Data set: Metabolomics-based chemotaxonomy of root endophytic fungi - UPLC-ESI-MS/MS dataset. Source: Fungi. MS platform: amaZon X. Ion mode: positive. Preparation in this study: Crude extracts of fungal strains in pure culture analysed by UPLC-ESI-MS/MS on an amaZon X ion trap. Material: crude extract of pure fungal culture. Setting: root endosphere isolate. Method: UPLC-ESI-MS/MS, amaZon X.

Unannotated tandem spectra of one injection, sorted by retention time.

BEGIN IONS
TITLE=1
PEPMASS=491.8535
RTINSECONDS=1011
277.179 100
295.204 58
278.254 23
241.177 20
259.257 16
167.172 14
296.251 11
217.161 11
261.164 10
445.162 8
END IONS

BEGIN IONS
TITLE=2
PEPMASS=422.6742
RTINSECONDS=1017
336.249 100
337.270 37
322.261 10
134.101 10
148.095 9
350.217 7
351.187 7
162.140 4
296.268 3
338.220 3
END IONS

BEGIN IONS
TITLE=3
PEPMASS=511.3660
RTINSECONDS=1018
283.172 100
495.306 86
327.200 75
467.235 59
493.152 38
303.186 32
465.296 28
256.211 21
405.266 19
379.071 19
END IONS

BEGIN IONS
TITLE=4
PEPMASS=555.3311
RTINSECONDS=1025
536.479 100
537.534 49
298.264 17
310.244 14
407.997 13
327.237 12
281.248 11
264.255 11
491.459 11
511.107 11
END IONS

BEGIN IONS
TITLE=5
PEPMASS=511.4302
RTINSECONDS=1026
327.151 100
495.366 100
283.161 93
493.268 88
467.215 83
465.285 73
507.271 62
492.330 52
385.429 39
303.075 38
END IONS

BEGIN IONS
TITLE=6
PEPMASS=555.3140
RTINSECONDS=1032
536.450 100
537.501 31
295.211 28
310.205 28
301.179 22
511.350 14
327.181 13
298.335 11
538.418 9
281.238 9
END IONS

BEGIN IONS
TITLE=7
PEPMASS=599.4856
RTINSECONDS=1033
317.183 100
318.202 13
555.205 4
569.486 2
277.140 1
319.139 1
295.250 1
324.263 1
END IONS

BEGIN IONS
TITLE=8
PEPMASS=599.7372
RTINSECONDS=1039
317.194 100
318.169 18
319.116 1
END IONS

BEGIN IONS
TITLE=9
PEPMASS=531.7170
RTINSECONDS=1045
514.501 100
515.499 40
317.177 28
512.451 16
282.244 11
318.223 8
513.516 7
280.244 4
502.495 3
250.248 2
END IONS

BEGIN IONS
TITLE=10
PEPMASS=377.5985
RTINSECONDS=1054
293.146 100
251.172 43
307.178 27
253.163 23
294.169 19
297.201 17
283.245 15
252.138 13
183.126 13
269.214 11
END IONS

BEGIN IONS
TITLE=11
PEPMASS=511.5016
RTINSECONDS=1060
327.121 100
283.125 86
495.353 67
467.212 66
465.301 47
405.193 46
509.343 37
494.342 37
211.147 29
303.172 28
END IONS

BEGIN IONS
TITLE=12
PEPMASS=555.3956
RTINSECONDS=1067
536.507 100
537.501 36
511.190 21
299.207 18
538.488 14
310.287 14
298.273 13
264.286 10
327.210 10
281.213 7
END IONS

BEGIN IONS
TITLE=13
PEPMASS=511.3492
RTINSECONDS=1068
467.172 100
283.065 51
493.174 42
405.139 42
465.178 42
492.243 36
327.082 35
494.835 34
495.393 32
423.205 32
END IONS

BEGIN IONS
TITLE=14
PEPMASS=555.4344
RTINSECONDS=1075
536.492 100
537.478 33
299.222 31
310.255 22
298.271 13
511.278 12
538.325 7
327.226 6
311.306 6
509.137 6
END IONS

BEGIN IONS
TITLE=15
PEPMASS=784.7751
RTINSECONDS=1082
681.429 100
759.212 77
706.428 74
748.396 74
761.799 64
502.340 57
770.485 51
741.669 51
764.057 47
775.537 46
END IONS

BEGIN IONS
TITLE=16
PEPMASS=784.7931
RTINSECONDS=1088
765.379 100
766.590 38
763.055 35
504.315 34
767.389 32
781.445 32
735.303 30
502.249 29
683.549 28
684.870 28
END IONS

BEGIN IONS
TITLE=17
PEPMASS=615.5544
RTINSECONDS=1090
597.429 100
598.485 35
523.517 23
541.430 15
505.407 13
605.522 11
506.344 10
421.281 10
393.234 9
599.311 9
END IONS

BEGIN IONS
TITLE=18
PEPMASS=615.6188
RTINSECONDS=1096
597.429 100
598.443 53
523.448 22
505.342 19
595.940 16
504.353 14
491.342 13
531.395 13
519.389 12
541.373 12
END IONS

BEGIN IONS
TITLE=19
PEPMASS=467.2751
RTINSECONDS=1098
461.691 100
447.816 76
423.172 71
465.332 58
464.229 58
442.751 57
283.128 48
425.109 48
381.073 47
449.090 45
END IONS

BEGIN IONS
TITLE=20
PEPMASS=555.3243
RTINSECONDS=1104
536.499 100
511.187 44
537.420 26
553.222 18
490.927 17
537.635 17
536.071 17
496.059 16
455.246 14
455.024 13
END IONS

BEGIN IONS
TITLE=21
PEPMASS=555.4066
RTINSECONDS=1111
536.512 100
511.164 56
512.207 26
504.414 22
511.775 22
455.027 18
493.229 16
455.211 16
449.096 16
545.491 16
END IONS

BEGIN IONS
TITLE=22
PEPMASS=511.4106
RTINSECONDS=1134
467.171 100
490.471 55
496.274 43
488.530 42
458.522 42
435.037 41
268.181 41
495.432 40
453.149 40
397.020 35
END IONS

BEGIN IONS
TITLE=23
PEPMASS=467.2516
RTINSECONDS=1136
423.193 100
334.073 96
449.854 73
460.036 66
444.869 62
464.913 62
446.128 61
439.148 59
419.823 56
407.291 56
END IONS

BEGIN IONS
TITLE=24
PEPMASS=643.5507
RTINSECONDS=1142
550.865 100
599.211 100
552.054 65
601.834 59
444.834 55
626.367 44
515.490 41
623.741 38
566.022 38
581.053 37
END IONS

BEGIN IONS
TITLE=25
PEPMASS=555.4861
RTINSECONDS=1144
541.651 100
491.323 86
513.706 86
533.272 62
536.610 58
532.991 49
536.386 42
274.053 42
361.897 37
539.872 34
END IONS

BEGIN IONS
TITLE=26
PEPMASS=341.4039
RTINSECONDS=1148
285.198 100
111.134 87
322.330 50
339.022 48
303.021 43
294.783 40
203.834 37
123.111 37
278.035 36
323.178 32
END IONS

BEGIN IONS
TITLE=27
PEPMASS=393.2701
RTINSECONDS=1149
268.160 100
269.141 39
267.091 23
251.231 16
376.316 13
252.108 11
309.186 10
211.061 10
311.899 10
199.105 9
END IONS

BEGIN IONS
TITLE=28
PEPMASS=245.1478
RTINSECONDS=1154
217.089 100
120.096 81
199.171 55
185.050 34
186.161 21
215.015 21
225.753 20
228.066 20
101.022 18
121.053 18
END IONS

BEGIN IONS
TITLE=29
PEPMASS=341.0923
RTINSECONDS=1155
295.788 100
123.091 92
322.255 90
265.181 77
304.305 66
157.022 46
296.304 45
251.303 44
137.079 43
266.272 43
END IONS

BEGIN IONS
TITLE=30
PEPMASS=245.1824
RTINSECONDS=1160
217.020 100
120.098 58
227.050 19
203.844 19
189.073 17
221.937 16
186.144 15
184.999 14
172.896 13
171.011 13
END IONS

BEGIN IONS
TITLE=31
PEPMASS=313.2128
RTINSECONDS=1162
294.093 100
117.069 90
237.218 71
214.053 57
243.191 51
296.160 50
292.953 48
268.116 45
257.194 44
109.072 41
END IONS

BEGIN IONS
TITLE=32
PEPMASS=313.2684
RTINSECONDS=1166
109.119 100
125.084 60
292.995 46
289.054 45
284.094 45
240.147 38
257.193 36
294.244 25
239.147 22
132.986 22
END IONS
